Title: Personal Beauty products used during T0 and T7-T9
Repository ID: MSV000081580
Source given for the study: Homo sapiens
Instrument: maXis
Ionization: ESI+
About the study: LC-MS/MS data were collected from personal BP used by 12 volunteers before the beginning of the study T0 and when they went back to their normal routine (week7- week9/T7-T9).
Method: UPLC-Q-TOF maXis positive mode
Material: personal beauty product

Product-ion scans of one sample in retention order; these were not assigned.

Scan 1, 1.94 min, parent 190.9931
- 172.980; 38
- 169.978; 46
- 168.974; 57
- 167.978; 100
- 162.008; 33
- 154.975; 68
- 135.039; 52
- 132.966; 46
- 109.101; 36
- 96.941; 54

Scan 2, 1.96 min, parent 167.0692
- 167.069; 42
- 149.968; 47
- 149.042; 27
- 144.001; 47
- 139.035; 100
- 131.927; 38
- 120.076; 16
- 108.997; 39
- 98.951; 35
- 84.959; 24

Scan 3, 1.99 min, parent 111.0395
- 101.021; 34
- 99.889; 22
- 99.012; 79
- 98.016; 49
- 91.025; 76
- 90.945; 59
- 88.025; 99
- 87.006; 100

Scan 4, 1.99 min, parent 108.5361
- 98.513; 100
- 97.517; 21
- 95.011; 10
- 90.947; 18
- 89.512; 24
- 87.004; 22

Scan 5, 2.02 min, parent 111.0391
- 108.022; 55
- 99.869; 10
- 99.012; 100
- 88.024; 45
- 88.004; 47

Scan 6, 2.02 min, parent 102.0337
- 97.029; 61
- 91.968; 46
- 88.021; 100
- 82.017; 18
- 79.016; 51

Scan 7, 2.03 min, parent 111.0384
- 99.014; 100
- 87.002; 51
- 79.015; 19

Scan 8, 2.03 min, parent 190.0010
- 185.966; 44
- 167.983; 100
- 167.013; 38
- 166.979; 35
- 149.968; 31
- 149.951; 34
- 146.043; 33
- 125.983; 36
- 84.956; 39
- 80.942; 40

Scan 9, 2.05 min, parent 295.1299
- 295.127; 100
- 252.032; 47
- 241.944; 37
- 232.099; 47
- 221.232; 39
- 160.058; 37
- 155.115; 39
- 147.117; 44
- 133.067; 37
- 109.099; 36

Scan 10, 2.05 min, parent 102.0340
- 100.030; 50
- 97.029; 74
- 88.024; 100
- 84.959; 26
- 79.017; 59

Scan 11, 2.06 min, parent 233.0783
- 233.077; 47
- 221.996; 53
- 217.138; 42
- 205.017; 61
- 200.052; 58
- 197.116; 54
- 180.138; 100
- 173.975; 46
- 149.966; 53
- 101.057; 55

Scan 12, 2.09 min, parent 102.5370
- 100.032; 17
- 88.023; 37
- 79.016; 100

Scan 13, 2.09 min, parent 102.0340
- 97.030; 100
- 90.911; 77
- 88.022; 75
- 84.961; 44
- 79.017; 63

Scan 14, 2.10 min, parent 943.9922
- 943.989; 100
- 921.990; 33
- 888.597; 13
- 813.574; 12
- 558.758; 15
- 481.444; 14
- 409.103; 13
- 333.841; 15
- 323.738; 16
- 224.994; 18

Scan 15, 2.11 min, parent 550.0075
- 538.997; 34
- 538.501; 43
- 531.512; 35
- 527.501; 59
- 527.001; 100
- 379.750; 33
- 298.829; 35
- 189.018; 34
- 157.082; 41
- 133.969; 33

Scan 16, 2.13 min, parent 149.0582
- 149.061; 96
- 130.009; 78
- 105.030; 58
- 96.994; 58
- 87.046; 100

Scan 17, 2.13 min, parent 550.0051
- 536.991; 52
- 527.487; 45
- 526.985; 100
- 483.959; 50
- 418.212; 50
- 365.183; 46
- 354.934; 42
- 348.996; 52
- 347.164; 42
- 115.963; 55

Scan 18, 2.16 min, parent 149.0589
- 149.062; 100
- 132.963; 22
- 130.082; 51
- 130.005; 59
- 114.041; 53
- 106.037; 29

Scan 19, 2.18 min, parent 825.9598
- 825.961; 100
- 676.004; 23
- 591.808; 30
- 581.926; 38
- 447.912; 28
- 347.976; 27
- 264.885; 27
- 261.904; 24
- 256.970; 30
- 249.900; 23

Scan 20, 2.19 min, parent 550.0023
- 533.515; 57
- 531.517; 49
- 527.989; 54
- 526.997; 100
- 510.003; 80
- 502.841; 53
- 433.961; 54
- 380.172; 68
- 316.931; 64
- 159.009; 66

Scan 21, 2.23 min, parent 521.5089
- 503.055; 29
- 502.261; 49
- 498.486; 100
- 473.988; 31
- 455.017; 34
- 369.913; 36
- 337.111; 29
- 239.126; 37
- 200.874; 47
- 133.085; 32

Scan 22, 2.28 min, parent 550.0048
- 540.531; 35
- 531.497; 38
- 527.461; 46
- 526.997; 100
- 493.147; 35
- 474.949; 38
- 440.083; 35
- 420.868; 33
- 349.186; 39
- 250.916; 40

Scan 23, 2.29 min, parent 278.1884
- 278.185; 100
- 265.160; 33
- 237.061; 31
- 233.139; 47
- 219.046; 33
- 204.091; 38
- 190.044; 33
- 156.062; 30
- 140.980; 31
- 101.059; 35

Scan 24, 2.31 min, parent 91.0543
- 91.054; 100
- 88.421; 1
- 88.023; 17
- 87.665; 8
- 79.019; 12
- 76.256; 11

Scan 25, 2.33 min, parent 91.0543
- 91.055; 100
- 79.018; 7

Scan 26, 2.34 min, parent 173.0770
- 173.080; 100
- 157.082; 34
- 150.019; 50
- 140.990; 33
- 132.000; 23
- 131.932; 40
- 127.072; 31
- 127.043; 41
- 125.963; 29
- 90.905; 34

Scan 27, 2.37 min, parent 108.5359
- 98.513; 100
- 97.513; 50
- 95.024; 14

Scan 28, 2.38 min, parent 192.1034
- 192.105; 100
- 170.046; 14
- 168.979; 23
- 167.972; 50
- 160.035; 59
- 148.901; 60
- 139.981; 50
- 108.082; 50
- 82.941; 54

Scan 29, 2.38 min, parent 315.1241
- 309.053; 33
- 307.124; 26
- 297.213; 30
- 292.020; 29
- 285.181; 33
- 257.247; 46
- 217.039; 34
- 213.033; 44
- 150.065; 100
- 149.058; 99

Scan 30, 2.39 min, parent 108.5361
- 100.434; 8
- 98.578; 5
- 98.512; 100
- 97.851; 29
- 96.009; 36

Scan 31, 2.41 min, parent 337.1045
- 337.102; 100
- 291.208; 41
- 282.177; 36
- 268.049; 36
- 231.037; 36
- 188.131; 34
- 186.154; 44
- 149.098; 36
- 139.112; 42
- 80.944; 58

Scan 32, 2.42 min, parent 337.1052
- 337.103; 100
- 335.194; 15
- 316.924; 13
- 250.145; 15
- 238.899; 11
- 209.111; 14
- 207.049; 12
- 185.067; 12
- 157.027; 13
- 105.032; 11

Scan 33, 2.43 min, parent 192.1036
- 192.103; 100
- 186.118; 36
- 173.936; 38
- 169.950; 31
- 167.975; 79
- 149.966; 44
- 148.017; 25
- 127.041; 42
- 121.100; 52
- 109.068; 53

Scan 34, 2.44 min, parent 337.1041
- 337.107; 100
- 335.244; 19
- 314.261; 27
- 303.106; 21
- 276.165; 20
- 221.069; 19
- 196.024; 17
- 168.987; 17
- 123.084; 30
- 87.045; 24

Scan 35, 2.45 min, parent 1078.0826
- 886.051; 15
- 831.952; 19
- 700.810; 17
- 653.890; 15
- 606.949; 19
- 582.530; 21
- 449.849; 22
- 158.110; 29
- 157.083; 100
- 156.099; 22

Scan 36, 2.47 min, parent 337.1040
- 337.105; 100
- 308.054; 21
- 295.109; 15
- 294.235; 22
- 293.213; 16
- 203.103; 16
- 196.885; 20
- 167.067; 16
- 158.160; 16
- 122.060; 16

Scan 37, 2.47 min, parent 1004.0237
- 945.059; 22
- 945.006; 19
- 943.994; 100
- 943.666; 20
- 935.379; 16
- 617.727; 17
- 600.769; 15
- 567.983; 21
- 363.976; 17
- 268.121; 20

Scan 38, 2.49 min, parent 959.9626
- 959.966; 100
- 957.989; 28
- 940.987; 26
- 795.356; 24
- 713.938; 24
- 648.482; 24
- 498.481; 23
- 495.924; 22
- 453.953; 24
- 335.107; 29

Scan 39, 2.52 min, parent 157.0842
- 157.081; 100
- 116.984; 33
- 111.084; 36
- 97.993; 35
- 92.105; 39

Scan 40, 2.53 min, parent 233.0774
- 233.077; 100
- 217.141; 32
- 208.973; 27
- 203.064; 27
- 203.018; 27
- 199.131; 23
- 197.125; 32
- 192.949; 40
- 113.067; 3

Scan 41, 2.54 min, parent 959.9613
- 959.970; 100
- 941.481; 39
- 846.899; 39
- 748.002; 38
- 688.930; 62
- 608.051; 39
- 514.813; 42
- 442.789; 39
- 330.085; 39
- 238.951; 47

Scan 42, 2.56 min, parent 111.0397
- 108.018; 88
- 99.011; 97
- 88.021; 75
- 87.006; 100

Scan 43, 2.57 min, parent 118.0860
- 118.087; 100
- 105.845; 16

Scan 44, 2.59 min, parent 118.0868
- 118.085; 100
- 111.985; 32

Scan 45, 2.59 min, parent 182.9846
- 163.037; 59
- 162.006; 37
- 159.972; 68
- 142.960; 43
- 142.087; 41
- 141.958; 100
- 139.965; 41
- 131.974; 40
- 97.970; 68
- 84.959; 37

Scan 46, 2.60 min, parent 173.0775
- 173.080; 100
- 156.064; 16
- 131.929; 50
- 130.086; 34
- 89.022; 30

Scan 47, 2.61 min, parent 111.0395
- 99.011; 94
- 98.014; 72
- 96.008; 75
- 88.088; 18
- 88.027; 82
- 87.004; 100
- 86.924; 88

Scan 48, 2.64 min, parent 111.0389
- 98.014; 92
- 97.035; 100
- 96.009; 69
- 88.027; 48
- 87.004; 86

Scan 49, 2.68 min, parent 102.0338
- 97.025; 56
- 88.022; 100
- 87.920; 48
- 79.017; 54

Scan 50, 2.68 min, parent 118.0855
- 118.086; 100
- 112.991; 13

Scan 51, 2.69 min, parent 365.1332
- 365.136; 100
- 363.191; 50
- 322.284; 47
- 321.128; 58
- 311.975; 38
- 223.991; 38
- 220.931; 40
- 214.018; 47
- 189.040; 50
- 107.084; 45

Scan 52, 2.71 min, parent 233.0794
- 233.079; 100
- 227.962; 28
- 217.077; 32
- 194.948; 42
- 193.995; 20
- 193.126; 45
- 191.976; 43
- 177.006; 39
- 173.957; 66

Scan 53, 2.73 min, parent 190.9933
- 169.986; 34
- 168.004; 41
- 167.978; 100
- 158.192; 40
- 150.966; 32
- 149.961; 40
- 143.994; 26
- 121.028; 44
- 89.061; 33
- 82.949; 24

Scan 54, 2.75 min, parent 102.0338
- 100.032; 24
- 97.027; 34
- 91.029; 20
- 88.090; 6
- 88.022; 100
- 84.966; 26
- 84.939; 13
- 81.019; 7
- 79.036; 5
- 79.016; 24

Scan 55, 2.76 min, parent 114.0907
- 114.088; 100
- 84.000; 29
- 79.926; 78

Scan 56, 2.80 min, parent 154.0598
- 154.060; 100
- 144.089; 30
- 139.899; 13
- 135.939; 26
- 121.028; 20
- 113.965; 11
- 113.061; 24

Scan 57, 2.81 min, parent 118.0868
- 118.088; 100
- 115.543; 24
- 95.871; 20
- 83.014; 14

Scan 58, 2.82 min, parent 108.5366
- 98.513; 100
- 92.058; 49
- 89.504; 57

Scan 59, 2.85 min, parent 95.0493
- 95.051; 100
- 84.095; 10

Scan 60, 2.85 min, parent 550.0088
- 540.510; 61
- 531.521; 92
- 395.479; 66
- 321.918; 52
- 304.905; 60
- 167.103; 59
- 161.000; 53
- 133.972; 73
- 115.960; 100
- 101.075; 56

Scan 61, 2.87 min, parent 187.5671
- 176.059; 100
- 175.041; 42
- 167.051; 36
- 163.112; 20
- 159.014; 18
- 156.032; 22
- 146.866; 20
- 121.064; 52
- 116.031; 38
- 109.068; 22

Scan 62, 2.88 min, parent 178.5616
- 177.023; 41
- 176.061; 100
- 169.010; 22
- 167.055; 50
- 156.999; 22
- 139.075; 28
- 136.034; 25
- 125.032; 23
- 116.032; 47
- 107.027; 27

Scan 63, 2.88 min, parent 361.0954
- 241.038; 100
- 223.027; 33
- 221.126; 15
- 207.106; 18
- 178.018; 24
- 177.028; 17
- 176.066; 20
- 163.073; 23
- 162.021; 15
- 93.071; 18

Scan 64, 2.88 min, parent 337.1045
- 337.102; 100
- 295.239; 17
- 289.136; 20
- 269.030; 29
- 267.032; 19
- 250.180; 18
- 237.221; 21
- 193.013; 21
- 115.112; 19
- 85.102; 16

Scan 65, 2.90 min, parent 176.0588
- 176.058; 36
- 167.065; 35
- 159.001; 30
- 158.002; 100
- 157.084; 35
- 125.039; 54
- 116.977; 47
- 116.046; 52
- 106.992; 30
- 92.951; 35

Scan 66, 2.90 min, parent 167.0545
- 143.999; 91
- 140.040; 61
- 139.042; 88
- 129.848; 66
- 121.062; 92
- 116.966; 94
- 106.857; 94
- 102.968; 63
- 84.959; 100
- 80.011; 88

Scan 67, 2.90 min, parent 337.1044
- 337.105; 100
- 335.183; 17
- 279.007; 18
- 269.028; 28
- 265.002; 18
- 251.017; 33
- 233.148; 17
- 218.115; 22
- 207.988; 21
- 133.085; 18

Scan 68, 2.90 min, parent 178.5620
- 177.022; 17
- 176.061; 100
- 167.057; 52
- 163.050; 19
- 161.053; 30
- 154.044; 18
- 153.079; 16
- 152.008; 18
- 138.042; 18
- 121.067; 32

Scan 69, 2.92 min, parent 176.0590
- 176.062; 100
- 157.062; 26
- 154.052; 33
- 141.089; 25
- 136.078; 28
- 134.988; 29
- 125.972; 29
- 121.063; 24
- 107.030; 41
- 89.016; 36

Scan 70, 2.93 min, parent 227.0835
- 213.043; 14
- 178.055; 9
- 177.061; 10
- 176.059; 100
- 167.055; 41
- 158.047; 15
- 151.006; 13
- 149.058; 13
- 121.065; 15
- 116.031; 9

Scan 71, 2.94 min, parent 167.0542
- 158.050; 100
- 154.044; 90
- 143.994; 78
- 139.036; 94
- 130.043; 82
- 128.017; 76
- 126.992; 78
- 96.054; 86
- 95.051; 75
- 89.057; 72

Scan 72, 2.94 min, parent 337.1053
- 337.104; 100
- 335.245; 36
- 277.071; 33
- 269.026; 56
- 260.102; 33
- 236.936; 30
- 236.056; 29
- 199.889; 36
- 199.072; 33
- 141.089; 38

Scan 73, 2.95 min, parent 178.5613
- 176.089; 40
- 176.059; 100
- 167.056; 83
- 156.994; 38
- 121.064; 50
- 116.031; 42
- 98.016; 42
- 96.933; 39
- 89.015; 40
- 80.009; 38

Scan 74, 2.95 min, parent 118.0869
- 118.086; 100
- 103.055; 15
- 97.015; 28

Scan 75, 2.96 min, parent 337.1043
- 337.103; 100
- 297.936; 23
- 287.222; 20
- 281.013; 25
- 273.200; 25
- 273.003; 20
- 231.890; 28
- 218.044; 24
- 160.998; 21
- 124.052; 20

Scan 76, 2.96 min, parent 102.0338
- 88.023; 100
- 84.961; 41
- 79.016; 44

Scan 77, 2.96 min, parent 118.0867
- 118.086; 100
- 116.035; 17
- 107.522; 23

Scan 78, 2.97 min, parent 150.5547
- 139.044; 99
- 137.042; 72
- 133.974; 46
- 132.006; 100
- 130.043; 85
- 119.039; 86
- 116.028; 86
- 107.028; 93
- 103.054; 66
- 100.014; 74

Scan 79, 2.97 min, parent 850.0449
- 850.053; 71
- 808.003; 100
- 675.678; 48
- 613.992; 39
- 580.004; 47
- 441.995; 43
- 409.936; 43
- 291.863; 38
- 245.080; 38
- 196.054; 40

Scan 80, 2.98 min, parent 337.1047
- 337.105; 100
- 318.693; 20
- 316.991; 20
- 273.092; 19
- 262.123; 16
- 223.132; 15
- 196.955; 16
- 159.009; 16
- 141.063; 18
- 105.071; 20

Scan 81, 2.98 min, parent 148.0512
- 128.955; 54
- 107.077; 100
- 105.034; 41

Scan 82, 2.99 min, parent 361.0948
- 341.215; 32
- 299.015; 31
- 292.091; 31
- 255.246; 34
- 241.037; 49
- 224.000; 35
- 163.077; 100
- 109.026; 29
- 90.949; 29
- 89.063; 33

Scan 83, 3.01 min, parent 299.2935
- 288.035; 51
- 275.258; 100
- 263.967; 45
- 257.248; 74
- 252.917; 48
- 230.014; 37
- 218.015; 44
- 217.080; 53
- 162.056; 46
- 89.057; 46

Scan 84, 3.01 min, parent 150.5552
- 146.101; 55
- 139.004; 54
- 132.030; 56
- 125.038; 48
- 122.065; 58
- 121.065; 100
- 119.050; 60
- 117.106; 46
- 116.030; 67
- 89.067; 52

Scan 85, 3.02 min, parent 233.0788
- 233.079; 100
- 229.014; 36
- 228.957; 25
- 210.952; 25
- 202.059; 15
- 165.973; 50
- 132.989; 37

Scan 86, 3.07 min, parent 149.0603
- 149.058; 43
- 132.003; 43
- 131.932; 34
- 130.999; 46
- 125.037; 34
- 116.029; 100
- 105.032; 29
- 97.993; 54
- 93.068; 47

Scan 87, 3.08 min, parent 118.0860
- 118.086; 100
- 87.048; 12

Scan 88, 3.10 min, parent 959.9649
- 959.965; 100
- 957.961; 46
- 950.046; 38
- 826.971; 43
- 755.507; 47
- 566.969; 30
- 535.776; 43
- 489.917; 30
- 467.832; 35
- 352.795; 43

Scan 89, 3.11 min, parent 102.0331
- 97.027; 83
- 88.022; 100
- 87.950; 67
- 84.961; 72
- 79.018; 77

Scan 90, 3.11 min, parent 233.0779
- 233.079; 100
- 215.060; 28
- 209.105; 30
- 203.033; 25
- 198.025; 30
- 192.947; 37
- 175.070; 24
- 145.019; 28
- 109.105; 27
- 85.102; 31

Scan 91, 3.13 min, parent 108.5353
- 98.512; 100
- 87.004; 54
- 86.007; 61

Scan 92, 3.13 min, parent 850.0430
- 850.052; 71
- 809.015; 32
- 808.112; 35
- 808.003; 100
- 739.798; 29
- 674.878; 28
- 641.933; 35
- 564.993; 30
- 248.911; 29
- 194.000; 32

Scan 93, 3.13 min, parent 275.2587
- 257.255; 100
- 250.944; 52
- 246.980; 40
- 233.987; 43
- 223.004; 39
- 218.982; 37
- 205.964; 53
- 205.009; 39
- 181.044; 57
- 136.076; 45

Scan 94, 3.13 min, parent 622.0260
- 622.033; 100
- 567.050; 56
- 511.167; 52
- 424.812; 51
- 351.963; 51
- 336.922; 58
- 296.942; 51
- 293.176; 55
- 254.931; 53
- 188.944; 55

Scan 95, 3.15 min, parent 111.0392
- 99.015; 100
- 79.022; 95

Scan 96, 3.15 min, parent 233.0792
- 233.075; 100
- 223.021; 43
- 211.053; 58
- 202.041; 50
- 199.043; 70
- 190.039; 48
- 153.054; 48
- 122.041; 50
- 121.027; 79
- 82.026; 67

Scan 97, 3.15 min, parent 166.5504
- 157.024; 12
- 155.042; 56
- 143.991; 38
- 140.026; 31
- 139.038; 29
- 135.028; 47
- 134.059; 27
- 122.032; 100
- 121.029; 41
- 84.958; 53

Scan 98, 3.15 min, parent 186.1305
- 181.127; 100
- 163.116; 75
- 162.006; 61
- 155.045; 55
- 153.091; 44
- 130.951; 50
- 121.027; 63
- 109.061; 68
- 97.989; 44
- 93.066; 67

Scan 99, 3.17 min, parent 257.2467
- 257.248; 100
- 241.101; 31
- 241.045; 40
- 199.022; 31
- 192.991; 31
- 190.995; 35
- 170.845; 31
- 121.027; 73
- 117.093; 38
- 101.057; 30

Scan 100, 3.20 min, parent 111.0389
- 107.520; 44
- 100.751; 7
- 100.203; 8
- 99.013; 38
- 98.512; 100
- 95.791; 3
- 89.508; 33
- 87.004; 40

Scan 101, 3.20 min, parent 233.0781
- 233.078; 100
- 211.085; 29
- 211.047; 43
- 209.002; 36
- 205.026; 44
- 176.184; 19
- 142.023; 29
- 121.032; 32
- 96.915; 26
- 93.033; 25

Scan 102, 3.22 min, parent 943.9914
- 943.991; 100
- 840.477; 20
- 790.005; 20
- 467.419; 17
- 451.478; 22
- 395.487; 15
- 248.901; 20
- 237.147; 23
- 216.921; 15
- 177.022; 18

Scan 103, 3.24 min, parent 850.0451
- 847.928; 44
- 808.998; 97
- 807.989; 100
- 490.995; 47
- 461.993; 50
- 426.945; 57
- 389.116; 45
- 379.049; 41
- 359.947; 42
- 337.020; 42

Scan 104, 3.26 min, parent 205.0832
- 205.082; 100
- 188.985; 16
- 188.150; 33
- 141.959; 21
- 122.063; 22
- 113.967; 16

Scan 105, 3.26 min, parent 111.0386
- 99.014; 80
- 97.029; 73
- 90.011; 86
- 88.029; 76
- 87.005; 100

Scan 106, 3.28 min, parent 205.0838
- 205.083; 100
- 188.131; 25
- 186.952; 17
- 164.911; 19
- 162.999; 31
- 149.091; 22

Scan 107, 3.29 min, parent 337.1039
- 337.102; 100
- 283.116; 18
- 283.006; 20
- 279.981; 18
- 263.073; 20
- 235.982; 28
- 233.005; 18
- 228.975; 21
- 189.037; 17
- 143.999; 21

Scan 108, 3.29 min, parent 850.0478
- 830.216; 22
- 807.998; 100
- 752.908; 27
- 675.967; 44
- 664.686; 20
- 595.610; 20
- 496.969; 20
- 431.146; 24
- 295.189; 22
- 245.059; 20

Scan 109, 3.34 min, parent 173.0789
- 173.080; 100
- 169.978; 42
- 156.111; 40
- 155.028; 38
- 150.010; 35
- 127.034; 41
- 95.086; 35

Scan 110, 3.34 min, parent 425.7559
- 417.741; 28
- 417.242; 100
- 325.002; 28
- 295.191; 27
- 210.115; 38
- 199.055; 31
- 177.110; 29
- 175.130; 26
- 133.083; 31
- 102.069; 27

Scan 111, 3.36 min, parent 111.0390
- 99.016; 100
- 91.027; 57
- 88.022; 40
- 87.004; 58

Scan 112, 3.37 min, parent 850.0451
- 808.003; 100
- 774.770; 33
- 656.006; 34
- 623.084; 25
- 613.918; 27
- 564.836; 28
- 471.956; 28
- 339.938; 26
- 207.041; 38
- 173.016; 29

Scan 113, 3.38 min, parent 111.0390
- 111.037; 42
- 100.032; 48
- 99.012; 100
- 98.018; 52
- 92.092; 29
- 88.025; 85
- 87.007; 48
- 77.996; 45

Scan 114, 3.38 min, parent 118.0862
- 118.087; 100
- 104.071; 5

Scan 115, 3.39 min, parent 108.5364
- 99.338; 11
- 98.511; 100
- 97.533; 32
- 96.113; 23
- 90.945; 14
- 89.506; 24
- 87.006; 24

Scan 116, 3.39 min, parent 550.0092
- 540.508; 45
- 527.484; 42
- 526.989; 100
- 518.999; 43
- 449.019; 45
- 427.007; 47
- 389.120; 56
- 370.808; 58
- 313.349; 45
- 115.959; 77

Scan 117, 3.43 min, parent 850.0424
- 848.426; 59
- 808.991; 48
- 808.008; 100
- 731.021; 35
- 711.799; 34
- 399.104; 37
- 333.169; 34
- 319.147; 32
- 299.935; 31
- 175.992; 31

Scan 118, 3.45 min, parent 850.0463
- 850.043; 20
- 809.023; 21
- 808.003; 100
- 676.001; 19
- 635.998; 23
- 532.257; 20
- 332.227; 20
- 317.948; 21
- 228.121; 18
- 177.075; 23
